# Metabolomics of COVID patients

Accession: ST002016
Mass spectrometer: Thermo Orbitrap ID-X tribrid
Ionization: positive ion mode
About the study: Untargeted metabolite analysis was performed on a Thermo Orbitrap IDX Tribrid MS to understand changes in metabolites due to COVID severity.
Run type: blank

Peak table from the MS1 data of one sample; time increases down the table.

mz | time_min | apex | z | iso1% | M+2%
253.9467 | 14.60 | 1.7e6 | - | - | -
139.9531 | 14.60 | 8.4e5 | - | - | -
239.9674 | 14.60 | 8.2e5 | - | - | -
168.0081 | 14.60 | 3.3e5 | - | - | -
245.9580 | 14.60 | 3.1e5 | - | - | -
177.9927 | 14.60 | 2.2e5 | - | - | -
107.0286 | 14.61 | 3.4e6 | - | - | -
96.9537 | 14.61 | 1.3e6 | - | - | -
112.9660 | 14.61 | 7.9e5 | - | - | -
128.9798 | 14.61 | 6.1e5 | - | - | -
157.9780 | 14.61 | 5.4e5 | - | - | -
141.9512 | 14.61 | 4.2e5 | - | - | -
242.9533 | 14.61 | 2.5e5 | - | - | -
94.9555 | 14.61 | 2.8e6 | - | - | -
126.9817 | 14.61 | 1.4e6 | - | - | -
114.9642 | 14.61 | 4.5e5 | - | - | -
151.0053 | 14.61 | 2.8e5 | - | - | -
251.9512 | 14.61 | 2.6e5 | - | - | -
117.9714 | 14.62 | 2.2e6 | 1 | 8 | -
93.0130 | 14.62 | 1.6e6 | - | - | -
163.9724 | 14.62 | 2.8e5 | - | - | -
149.9611 | 14.63 | 2.7e6 | - | - | -
119.9870 | 14.63 | 1.6e6 | - | - | -
208.8595 | 14.63 | 2.3e5 | - | - | -
149.9975 | 14.63 | 2.4e6 | 1 | 4 | -
136.9897 | 14.63 | 1.6e6 | - | - | -
163.9815 | 14.63 | 4.2e5 | - | - | -
210.9271 | 14.63 | 3.8e5 | - | - | -
146.9741 | 14.63 | 3.2e5 | - | - | -
263.9017 | 14.63 | 2.3e5 | - | - | -
111.0235 | 14.64 | 5.6e5 | - | - | -
119.9796 | 14.65 | 5.6e5 | - | - | -
165.9810 | 14.65 | 3.9e5 | - | - | -
86.9734 | 14.65 | 2.9e5 | - | - | -
133.9662 | 14.65 | 2.6e6 | - | - | -
70.9807 | 14.65 | 9.0e5 | - | - | -
241.9267 | 14.65 | 2.3e5 | - | - | -
116.9841 | 14.66 | 1.6e6 | - | - | -
261.9267 | 14.66 | 2.2e5 | - | - | -
161.9815 | 14.67 | 2.8e6 | 1 | 4 | -
117.9714 | 14.67 | 2.5e6 | - | - | -
294.9202 | 14.67 | 1.3e6 | - | - | -
196.0030 | 14.67 | 3.6e5 | - | - | -
119.9870 | 14.67 | 1.4e6 | - | - | -
102.9479 | 14.68 | 1.0e6 | - | - | -
143.9987 | 14.69 | 2.5e5 | - | - | -
117.9714 | 14.69 | 2.4e6 | - | - | -
121.0078 | 14.69 | 1.5e6 | - | - | -
103.9558 | 14.69 | 1.5e6 | - | - | -
163.9728 | 14.69 | 3.7e5 | - | - | -
227.9750 | 14.69 | 2.9e5 | - | - | -
116.9841 | 14.70 | 1.3e6 | - | - | -
106.9640 | 14.70 | 1.0e6 | - | - | -
239.9310 | 14.71 | 2.4e5 | - | - | -
181.9874 | 14.72 | 1.3e6 | - | - | -
107.0286 | 14.72 | 1.2e6 | - | - | -
121.0078 | 14.73 | 1.1e6 | - | - | -
163.9801 | 14.73 | 3.5e5 | - | - | -
162.9916 | 14.73 | 2.4e5 | - | - | -
103.9558 | 14.73 | 1.4e6 | - | - | -
153.9479 | 14.73 | 3.7e5 | - | - | -
93.0130 | 14.75 | 1.0e6 | - | - | -
88.9687 | 14.75 | 3.4e6 | - | - | -
117.9714 | 14.75 | 2.2e6 | - | - | -
102.9479 | 14.76 | 1.1e6 | - | - | -
149.0234 | 14.77 | 2.3e6 | - | - | -
89.9613 | 14.77 | 3.6e5 | - | - | -
163.9727 | 14.77 | 3.3e5 | - | - | -
95.0086 | 14.79 | 9.7e5 | - | - | -
119.9870 | 14.79 | 7.4e5 | - | - | -
79.0215 | 14.79 | 5.4e5 | - | - | -
122.9296 | 14.79 | 2.6e5 | - | - | -
106.9640 | 14.79 | 7.1e5 | - | - | -
163.9727 | 14.81 | 3.1e5 | - | - | -
298.8707 | 14.82 | 2.5e5 | - | - | -
103.9557 | 14.83 | 1.4e6 | 1 | 3 | -
74.9530 | 14.83 | 3.4e5 | - | - | -
141.0027 | 14.83 | 3.2e5 | - | - | -
88.0759 | 14.84 | 3.9e5 | - | - | -
125.0390 | 14.85 | 1.2e6 | - | - | -
177.9560 | 14.86 | 8.6e5 | - | - | -
141.0027 | 14.87 | 3.3e5 | - | - | -
116.9483 | 14.88 | 2.2e5 | - | - | -
171.1493 | 14.90 | 1.6e6 | - | - | -
93.0129 | 14.90 | 6.2e5 | - | - | -
163.9814 | 14.92 | 2.5e5 | - | - | -
79.0215 | 14.92 | 6.5e5 | - | - | -
74.0967 | 14.96 | 5.0e5 | - | - | -
102.9479 | 14.98 | 7.6e5 | - | - | -
